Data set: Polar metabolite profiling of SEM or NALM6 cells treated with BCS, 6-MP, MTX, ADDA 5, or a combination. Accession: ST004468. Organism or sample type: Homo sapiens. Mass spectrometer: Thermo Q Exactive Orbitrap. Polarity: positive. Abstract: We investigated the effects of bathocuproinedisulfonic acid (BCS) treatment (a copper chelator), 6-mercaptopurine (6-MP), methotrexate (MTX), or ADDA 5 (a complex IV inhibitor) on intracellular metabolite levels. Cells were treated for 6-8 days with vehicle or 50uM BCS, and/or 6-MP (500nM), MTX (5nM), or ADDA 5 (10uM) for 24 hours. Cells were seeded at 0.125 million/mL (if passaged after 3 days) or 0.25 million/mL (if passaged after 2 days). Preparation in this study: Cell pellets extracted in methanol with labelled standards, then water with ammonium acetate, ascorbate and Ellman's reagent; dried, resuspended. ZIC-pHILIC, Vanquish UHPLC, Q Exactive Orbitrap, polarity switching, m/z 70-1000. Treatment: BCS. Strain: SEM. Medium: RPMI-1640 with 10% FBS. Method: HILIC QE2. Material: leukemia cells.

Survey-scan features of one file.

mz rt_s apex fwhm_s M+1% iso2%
154.990 140 4.3e5 15 - -
427.095 140 4.1e5 7 - -
172.133 140 3.4e5 10 - -
219.057 140 2.5e5 10 - -
150.128 140 2.3e5 25 - -
400.243 140 2.2e5 7 - -
274.274 140 2.0e5 10 - -
506.087 140 1.8e5 7 - -
338.341 140 1.5e5 12 - -
445.052 142 1.0e6 7 - -
220.072 142 9.0e5 7 - -
124.063 142 8.9e5 6 - -
529.048 142 6.8e5 6 - -
196.097 142 5.0e5 6 - -
164.082 142 4.9e5 19 - -
447.097 142 2.7e5 9 - -
279.097 143 1.3e6 7 - -
151.087 143 1.3e6 9 - -
198.149 143 1.0e6 4 - -
256.175 143 9.5e5 9 - -
338.098 143 6.9e5 7 - -
398.047 143 6.1e5 6 - -
178.098 143 4.8e5 12 - -
174.149 143 4.0e5 6 - -
309.108 143 3.9e5 9 - -
216.124 143 3.7e5 12 - -
218.104 143 3.1e5 55 - -
261.087 143 3.0e5 10 - -
133.086 143 2.7e5 21 - -
145.097 143 2.4e5 22 - -
341.097 143 2.3e5 15 - -
196.108 143 2.2e5 12 - -
248.114 143 2.1e5 10 - -
211.083 143 1.9e5 12 - -
270.103 143 1.9e5 25 - -
99.079 145 1.4e6 6 - -
107.060 145 1.1e6 6 - -
124.051 145 8.1e5 9 - -
86.084 145 7.5e5 10 - -
99.092 145 6.3e5 7 - -
404.075 145 4.1e5 7 - -
295.092 145 4.1e5 6 - -
131.060 145 3.0e5 12 - -
130.086 145 2.6e5 9 - -
217.108 145 2.4e5 7 - -
109.063 145 2.0e5 10 - -
151.050 145 1.9e5 19 - -
211.045 145 1.6e5 21 - -
75.055 146 5.7e5 6 - -
124.124 146 2.7e5 30 - -
184.108 146 2.5e5 21 - -
197.103 148 9.5e5 31 - -
219.135 148 5.0e5 7 - -
129.102 148 3.7e5 9 - -
155.129 148 3.3e5 31 - -
229.120 148 3.2e5 7 - -
208.108 148 3.1e5 13 - -
224.114 148 2.9e5 7 - -
221.103 148 2.1e5 7 - -
154.117 148 2.0e5 58 - -
187.098 148 1.9e5 15 - -
234.135 148 1.8e5 31 - -
190.098 149 9.8e5 12 - -
199.083 149 1.4e5 7 - -
241.081 150 3.5e5 28 - -
212.095 153 1.6e6 83 - -
82.053 153 1.3e6 6 - -
98.047 153 9.3e5 15 - -
167.074 153 7.4e5 10 - -
97.063 153 6.8e5 13 - -
168.079 153 6.6e5 10 - -
72.068 153 5.7e5 25 - -
135.055 153 5.5e5 21 - -
221.092 153 5.1e5 15 - -
98.068 153 3.2e5 13 - -
193.078 153 3.1e5 9 - -
221.056 153 2.8e5 12 - -
108.068 153 2.6e5 38 - -
102.091 153 1.5e5 10 - -
420.318 153 1.3e5 9 - -
351.082 155 1.6e6 13 - -
413.125 155 1.5e6 9 - -
718.573 155 1.5e6 4 - -
834.599 155 1.4e6 6 - -
836.613 155 1.4e6 6 - -
279.097 155 1.4e6 6 - -
84.509 155 1.2e6 4 - -
341.141 155 1.1e6 9 - -
169.097 155 1.1e6 13 - -
774.597 155 1.1e6 6 - -
377.095 155 1.0e6 9 - -
744.552 155 9.3e5 6 - -
766.572 155 8.3e5 6 - -
838.628 155 8.2e5 7 - -
554.107 155 6.7e5 12 - -
730.537 155 6.7e5 7 - -
431.036 155 6.5e5 31 23 -
388.057 155 6.4e5 6 - -
87.399 155 6.0e5 7 - -
337.103 155 5.5e5 9 - -
249.087 155 4.7e5 15 - -
271.055 155 3.1e5 9 - -
138.091 155 2.7e5 16 - -
460.203 155 2.5e5 43 - -
324.064 155 2.5e5 46 - -
80.049 155 2.4e5 43 - -
226.082 155 1.9e5 12 - -
283.030 155 1.9e5 13 - -
113.107 156 2.7e5 34 - -
212.114 156 1.6e5 33 - -
96.056 158 5.7e5 22 - -
180.096 158 3.5e5 36 - -
200.093 158 2.1e5 19 - -
195.135 158 2.0e5 12 - -
127.061 158 1.6e5 21 - -
107.060 159 1.5e6 9 - -
112.051 159 1.4e6 18 - -
114.066 159 9.6e5 31 - -
84.056 159 9.6e5 22 - -
109.076 159 8.9e5 37 - -
130.098 159 7.6e5 22 - -
114.103 159 4.7e5 30 - -
144.113 159 3.4e5 37 - -
169.145 159 2.6e5 37 - -
249.146 159 2.6e5 27 - -
245.151 159 2.3e5 19 - -
182.104 159 2.2e5 47 - -
105.045 159 1.9e5 21 - -
179.082 159 1.8e5 59 - -
71.060 159 1.6e5 6 - -
70.065 159 1.5e5 22 - -
172.141 159 1.5e5 12 - -
146.092 159 1.4e5 10 - -
124.083 161 1.5e6 31 - -
99.068 161 5.1e5 16 - -
96.068 161 4.8e5 52 - -
124.051 162 9.2e5 27 - -
168.123 162 4.6e5 16 - -
224.103 162 1.5e5 22 - -
95.060 164 1.4e6 15 - -
167.129 164 7.2e5 36 - -
123.075 164 6.0e5 74 - -
179.129 164 3.1e5 44 - -
177.077 164 3.0e5 44 - -
171.124 164 2.1e5 38 - -
124.071 164 1.8e5 33 - -
154.080 164 1.7e5 12 - -
109.063 164 1.7e5 16 - -
197.140 164 1.5e5 13 - -
192.124 165 1.3e6 21 - -
202.109 165 1.2e6 36 - -
196.119 165 1.2e6 34 - -
150.103 165 8.2e5 21 - -
183.124 165 6.6e5 30 - -
204.124 165 6.6e5 19 - -
194.140 165 5.6e5 19 - -
189.114 165 4.3e5 27 - -
206.140 165 4.1e5 25 - -
231.135 165 4.1e5 22 - -
210.135 165 4.0e5 30 - -
233.151 165 3.5e5 18 - -
222.135 165 3.1e5 28 - -
243.135 165 3.0e5 25 - -
113.090 165 2.6e5 37 - -
247.130 165 2.4e5 22 - -
233.114 165 2.1e5 52 - -
205.120 165 2.0e5 33 - -
226.130 165 2.0e5 21 - -
174.090 165 1.7e5 13 - -
259.130 165 1.7e5 19 - -
163.133 165 1.7e5 10 - -
250.130 165 1.6e5 15 - -
218.140 165 1.6e5 19 - -
221.103 165 1.5e5 13 - -
89.060 167 4.0e5 16 - -
332.331 167 3.2e5 33 - -
523.079 167 2.6e5 41 - -
87.399 167 2.0e5 12 - -
197.092 168 1.1e6 41 - -
251.102 168 9.7e5 18 - -
170.045 168 8.5e5 18 - -
124.064 168 8.4e5 10 - -
253.104 168 3.1e5 9 - -
225.087 168 3.1e5 24 - -
124.103 168 2.9e5 9 - -
298.096 168 2.7e5 21 - -
229.071 168 2.4e5 15 - -
295.057 168 2.0e5 30 - -
347.081 168 1.9e5 12 - -
233.092 168 1.8e5 28 - -
100.059 168 1.8e5 24 - -
191.164 168 1.6e5 16 - -
200.184 168 1.6e5 24 - -
227.183 168 1.6e5 15 - -
433.330 168 1.3e5 16 - -
76.039 170 1.6e6 7 - -
86.079 170 1.6e6 7 - -
115.050 170 1.5e6 6 - -
100.087 170 1.1e6 18 - -
87.055 170 1.1e6 58 - -
